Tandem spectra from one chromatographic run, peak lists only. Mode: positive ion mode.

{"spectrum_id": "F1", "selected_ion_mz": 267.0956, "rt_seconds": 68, "data": [[92.054,101],[110.038,129],[119.035,43],[120.047,404],[121.051,41],[133.030,32],[137.049,999],[138.055,49],[145.084,53],[151.016,32],[166.046,30]]}

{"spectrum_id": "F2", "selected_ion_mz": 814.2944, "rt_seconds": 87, "data": [[127.038,33],[145.050,55],[162.089,32],[163.062,65],[166.088,75],[244.097,55],[245.103,27],[264.123,60],[266.079,24],[282.129,32],[292.116,77],[294.139,26],[307.068,28],[310.094,91],[310.127,999],[311.131,217],[328.131,27],[349.090,28],[454.176,35],[472.175,326],[473.184,157],[474.190,24],[604.911,24],[634.237,135],[635.221,55],[669.123,26],[733.179,31],[796.293,87]]}

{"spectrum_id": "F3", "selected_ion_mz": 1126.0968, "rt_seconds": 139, "data": [[188.072,714],[189.075,133],[203.056,76],[205.099,999],[206.101,98],[715.253,30],[922.007,181],[923.017,54],[943.969,29]]}

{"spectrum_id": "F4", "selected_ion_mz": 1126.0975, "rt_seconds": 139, "data": [[146.064,21],[161.077,20],[188.033,37],[188.071,973],[189.079,100],[203.052,38],[205.098,999],[206.098,173],[207.101,22],[208.056,24],[227.070,25],[367.155,25],[913.136,27],[921.946,25],[922.008,125],[922.998,22],[923.032,31],[943.991,27]]}

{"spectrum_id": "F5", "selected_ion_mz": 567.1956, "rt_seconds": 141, "data": [[110.074,45],[127.089,52],[180.089,203],[182.076,45],[184.051,52],[186.135,52],[190.079,64],[195.112,96],[214.105,48],[238.074,53],[243.116,49],[250.093,46],[254.085,51],[255.135,47],[279.057,68],[313.140,999],[314.140,361],[315.152,68],[331.155,194],[414.039,52],[514.060,51]]}

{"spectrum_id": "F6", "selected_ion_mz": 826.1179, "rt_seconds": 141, "data": [[146.065,56],[159.086,66],[188.072,653],[189.077,114],[205.095,283],[221.103,72],[440.151,55],[622.030,999],[623.023,94],[714.008,79]]}

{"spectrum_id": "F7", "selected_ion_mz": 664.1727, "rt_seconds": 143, "data": [[159.061,57],[177.035,234],[184.101,67],[231.044,67],[254.066,82],[259.107,85],[261.128,57],[288.064,56],[293.097,302],[294.096,64],[306.070,56],[325.092,48],[335.086,56],[357.087,52],[359.106,52],[437.151,891],[438.155,270],[439.147,123],[491.162,95],[503.164,45],[535.129,176],[536.136,62],[548.183,100],[566.193,999],[567.194,338],[568.206,95],[622.029,55],[664.171,193]]}

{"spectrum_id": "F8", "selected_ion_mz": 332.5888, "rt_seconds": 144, "data": [[84.050,183],[100.083,120],[127.052,114],[130.053,999],[131.050,322],[142.052,257],[142.086,230],[155.052,153],[155.085,120],[157.112,290],[159.063,205],[160.007,117],[175.053,259],[177.035,688],[184.101,431],[204.041,209],[209.006,254],[213.124,134],[227.138,137],[231.041,160],[243.048,191],[259.111,299],[260.136,166],[261.124,924],[262.133,118],[291.081,325],[292.090,442],[293.094,312]]}

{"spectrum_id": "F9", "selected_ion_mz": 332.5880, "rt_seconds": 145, "data": [[84.050,715],[113.062,94],[130.053,471],[131.047,93],[140.017,85],[142.089,525],[152.058,75],[155.049,79],[155.082,71],[156.061,74],[157.111,140],[159.060,100],[177.034,420],[178.037,114],[184.099,251],[213.075,79],[213.125,222],[227.139,78],[231.042,117],[243.046,98],[243.118,97],[259.109,102],[260.120,87],[261.126,999],[262.129,109],[291.079,259],[292.089,448],[293.104,114]]}

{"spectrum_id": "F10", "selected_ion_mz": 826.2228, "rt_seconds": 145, "data": [[188.071,114],[226.072,102],[238.072,259],[256.081,209],[259.112,104],[274.091,460],[357.088,361],[437.152,639],[438.150,107],[503.165,741],[504.160,271],[505.167,200],[535.128,999],[536.126,170],[537.125,180],[566.197,198],[600.213,105],[601.145,102],[612.219,105],[622.030,331],[630.214,106],[710.237,104],[742.189,178],[772.193,446],[774.187,125],[790.195,127],[808.208,258],[826.221,282]]}

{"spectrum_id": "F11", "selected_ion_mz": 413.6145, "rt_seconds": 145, "data": [[97.031,601],[99.061,270],[127.046,276],[130.052,492],[130.089,272],[136.067,492],[142.052,890],[142.089,285],[147.061,331],[175.121,307],[177.034,265],[192.070,279],[204.042,311],[208.060,612],[209.070,333],[220.060,298],[238.074,487],[243.044,840],[256.080,314],[260.119,316],[261.127,710],[262.131,435],[291.081,440],[292.090,525],[293.095,551],[334.123,999],[335.082,274],[366.120,272]]}

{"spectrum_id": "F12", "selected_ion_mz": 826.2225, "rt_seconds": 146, "data": [[194.083,85],[238.070,188],[256.081,211],[259.109,123],[274.090,475],[357.087,251],[437.149,437],[438.153,94],[503.163,909],[504.165,180],[505.158,86],[535.127,999],[536.128,220],[537.131,133],[601.136,70],[622.028,164],[630.227,148],[664.165,86],[674.220,111],[728.238,77],[742.178,309],[743.184,81],[744.171,72],[772.190,446],[773.195,139],[808.215,261],[809.222,69],[826.226,264]]}

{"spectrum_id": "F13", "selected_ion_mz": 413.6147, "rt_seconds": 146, "data": [[97.032,463],[114.058,235],[126.056,187],[127.043,205],[130.052,410],[136.068,229],[142.090,399],[144.069,339],[147.059,202],[177.034,340],[180.068,348],[192.061,284],[208.060,943],[209.067,326],[228.087,410],[238.074,447],[243.043,594],[248.056,211],[256.077,211],[259.108,355],[261.124,999],[291.083,221],[292.090,389],[293.098,626],[294.093,202],[334.124,451],[335.081,310],[366.120,238]]}

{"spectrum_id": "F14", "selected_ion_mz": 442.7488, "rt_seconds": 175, "data": [[85.035,67],[102.059,57],[124.114,61],[129.101,59],[130.051,118],[136.065,117],[138.053,60],[157.099,57],[165.060,72],[175.087,58],[178.074,999],[188.089,65],[192.098,73],[199.148,70],[209.112,57],[227.921,59],[240.129,56],[261.125,58],[280.125,61],[297.107,85],[298.109,69],[304.161,68],[321.104,64],[347.201,78],[367.252,74],[374.155,57],[420.219,58],[442.746,92]]}

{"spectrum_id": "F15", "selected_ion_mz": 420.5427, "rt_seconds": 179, "data": [[84.049,43],[86.102,59],[110.077,101],[115.090,35],[120.083,135],[127.040,36],[129.105,84],[130.050,32],[136.064,999],[147.078,30],[147.110,32],[183.152,31],[199.071,33],[235.114,41],[243.085,63],[253.133,32],[272.166,38],[285.094,55],[302.143,30],[315.102,55],[348.067,108],[357.027,58],[358.028,29],[394.982,62],[395.037,61],[395.988,42],[401.988,65],[413.051,31]]}

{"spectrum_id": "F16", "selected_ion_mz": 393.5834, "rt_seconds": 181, "data": [[81.037,25],[99.096,24],[100.084,25],[136.064,999],[137.067,56],[143.048,28],[149.029,36],[152.999,34],[184.086,25],[198.086,30],[200.078,33],[209.091,23],[216.023,27],[232.080,84],[233.086,51],[243.093,101],[250.101,40],[254.134,42],[298.129,25],[320.398,36],[323.117,39],[323.160,23],[334.091,37],[341.120,95],[348.068,25],[359.136,53],[360.137,26],[367.205,26]]}

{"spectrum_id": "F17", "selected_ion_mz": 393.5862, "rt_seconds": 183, "data": [[110.071,68],[120.085,37],[134.091,49],[136.064,999],[149.021,39],[172.086,68],[173.097,63],[175.091,45],[178.078,118],[188.149,42],[198.105,35],[208.081,88],[214.077,79],[233.086,36],[243.093,84],[247.132,33],[250.095,74],[254.124,44],[267.114,36],[308.090,42],[313.175,39],[335.168,33],[341.124,93],[342.129,50],[348.068,78],[359.138,85],[360.137,42],[377.144,43]]}

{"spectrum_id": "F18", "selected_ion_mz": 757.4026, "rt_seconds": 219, "data": [[86.102,32],[133.068,30],[145.102,25],[185.092,226],[185.169,63],[191.103,26],[199.146,27],[211.139,25],[213.158,87],[215.132,66],[243.134,127],[244.091,94],[245.092,51],[256.164,98],[262.106,45],[284.158,999],[285.166,137],[342.195,76],[343.202,32],[375.189,91],[383.227,926],[384.237,126],[385.248,31],[474.250,58],[496.309,177],[497.315,30],[625.336,28],[705.969,26]]}

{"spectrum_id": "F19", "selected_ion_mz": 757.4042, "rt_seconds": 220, "data": [[86.102,36],[129.107,40],[133.058,30],[185.094,201],[185.164,35],[199.146,38],[204.088,34],[213.161,69],[243.130,106],[244.092,63],[256.165,437],[257.174,42],[262.103,100],[263.102,36],[270.186,48],[284.160,999],[285.166,177],[312.231,36],[342.201,66],[355.239,46],[375.183,75],[383.228,798],[384.230,205],[385.230,38],[474.251,93],[496.315,195],[497.323,79],[630.232,36]]}

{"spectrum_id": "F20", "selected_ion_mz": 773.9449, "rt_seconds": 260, "data": [[136.078,27],[152.093,29],[177.112,31],[213.169,40],[258.113,33],[284.146,32],[326.192,27],[337.236,32],[339.199,36],[409.208,33],[462.270,257],[463.273,97],[480.278,999],[481.274,218],[482.273,99],[483.293,43],[498.203,45],[498.285,233],[499.283,74],[509.513,32],[516.294,94],[517.314,50],[703.848,34],[766.401,29]]}

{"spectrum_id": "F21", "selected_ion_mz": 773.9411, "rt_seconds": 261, "data": [[86.102,48],[103.058,28],[104.058,37],[120.068,30],[126.023,87],[177.087,27],[209.093,31],[281.159,33],[338.242,27],[343.162,31],[351.191,30],[355.261,40],[450.273,30],[462.266,330],[463.245,30],[463.277,70],[480.278,999],[481.279,335],[482.276,129],[496.273,73],[498.287,362],[499.288,75],[514.279,31],[516.297,113],[517.303,40],[518.290,32],[582.741,31],[592.919,39]]}

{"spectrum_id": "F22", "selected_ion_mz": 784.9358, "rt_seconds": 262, "data": [[116.042,51],[145.055,44],[148.064,46],[286.168,49],[337.244,47],[373.270,59],[462.267,73],[463.273,139],[464.278,58],[478.170,51],[480.275,999],[481.286,274],[498.287,222],[500.279,55],[514.266,62],[516.307,95],[517.291,114],[520.276,58],[533.330,108],[536.273,73],[538.270,200],[539.293,144],[570.244,59],[710.321,59]]}

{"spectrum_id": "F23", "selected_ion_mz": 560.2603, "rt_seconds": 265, "data": [[77.045,61],[136.061,33],[136.082,43],[167.120,45],[243.021,33],[244.096,45],[255.210,35],[329.178,51],[337.246,34],[502.249,57],[510.188,35],[522.230,45],[558.194,48],[558.244,133],[560.261,999]]}

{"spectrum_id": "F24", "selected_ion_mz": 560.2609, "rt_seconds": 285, "data": [[136.066,42],[159.094,50],[169.087,44],[194.076,105],[197.075,48],[323.140,56],[481.000,52],[486.260,65],[516.196,73],[524.240,75],[525.228,55],[554.234,53],[557.265,52],[558.253,107],[560.266,999]]}

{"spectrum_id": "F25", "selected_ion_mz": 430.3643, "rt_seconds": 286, "data": [[103.096,36],[110.102,59],[121.107,36],[124.122,43],[132.092,41],[134.097,46],[157.042,36],[157.103,53],[159.070,34],[159.118,38],[165.051,46],[165.087,58],[171.121,34],[175.117,34],[185.132,46],[208.209,95],[242.202,36],[260.201,137],[287.225,41],[333.108,43],[412.361,65],[430.364,999]]}

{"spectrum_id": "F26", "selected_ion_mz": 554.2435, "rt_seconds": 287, "data": [[133.033,46],[148.005,279],[175.114,38],[211.012,40],[228.196,41],[237.097,38],[337.261,95],[355.272,42],[383.983,42],[395.250,58],[396.256,44],[413.261,247],[414.266,70],[455.208,39],[484.254,145],[485.253,108],[502.208,72],[502.265,192],[503.270,95],[518.230,68],[520.268,160],[536.236,77],[537.232,100],[538.286,155],[539.290,70],[554.250,999]]}

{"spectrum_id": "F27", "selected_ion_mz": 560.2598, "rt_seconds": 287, "data": [[110.076,48],[184.070,45],[222.174,53],[291.205,45],[524.264,39],[557.243,60],[558.240,116],[560.258,999]]}

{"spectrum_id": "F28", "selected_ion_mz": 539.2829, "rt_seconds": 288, "data": [[127.033,41],[143.091,30],[145.099,26],[148.006,999],[149.009,28],[150.009,30],[173.136,34],[214.166,26],[242.104,29],[320.246,29],[325.202,26],[337.255,30],[338.251,28],[359.230,40],[377.243,42],[395.230,56],[395.259,96],[396.262,109],[413.261,177],[414.272,76],[419.212,30],[463.229,30],[484.240,327],[485.243,144],[502.245,65],[503.258,62],[505.218,29],[520.272,63]]}

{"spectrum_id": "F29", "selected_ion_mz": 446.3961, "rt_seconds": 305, "data": [[105.076,50],[111.050,46],[143.097,51],[159.082,42],[187.153,70],[210.966,45],[215.171,43],[232.158,42],[252.225,42],[257.232,43],[260.197,63],[262.219,59],[263.218,73],[266.237,48],[288.223,55],[336.240,51],[426.366,92],[428.373,59],[430.198,42],[436.736,45],[444.382,476],[446.395,999]]}

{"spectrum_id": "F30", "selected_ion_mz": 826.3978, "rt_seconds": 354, "data": [[100.850,67],[155.078,73],[188.085,105],[220.038,244],[268.055,133],[295.151,64],[296.107,75],[300.132,67],[333.127,71],[350.145,149],[352.083,161],[361.273,999],[362.278,324],[363.278,76],[368.155,142],[369.164,85],[370.091,132],[378.254,67],[412.095,169],[430.112,454],[431.106,74],[448.109,113],[449.119,117],[470.114,62],[580.295,149],[712.344,84],[772.369,79],[790.380,96]]}

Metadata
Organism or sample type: Mus musculus
Mass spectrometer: maXis 4G
Material: liver
Treatment: taurocholic acid gavage
Extract: methanol-water (7:3)
Project: Bile acids gavage experiment
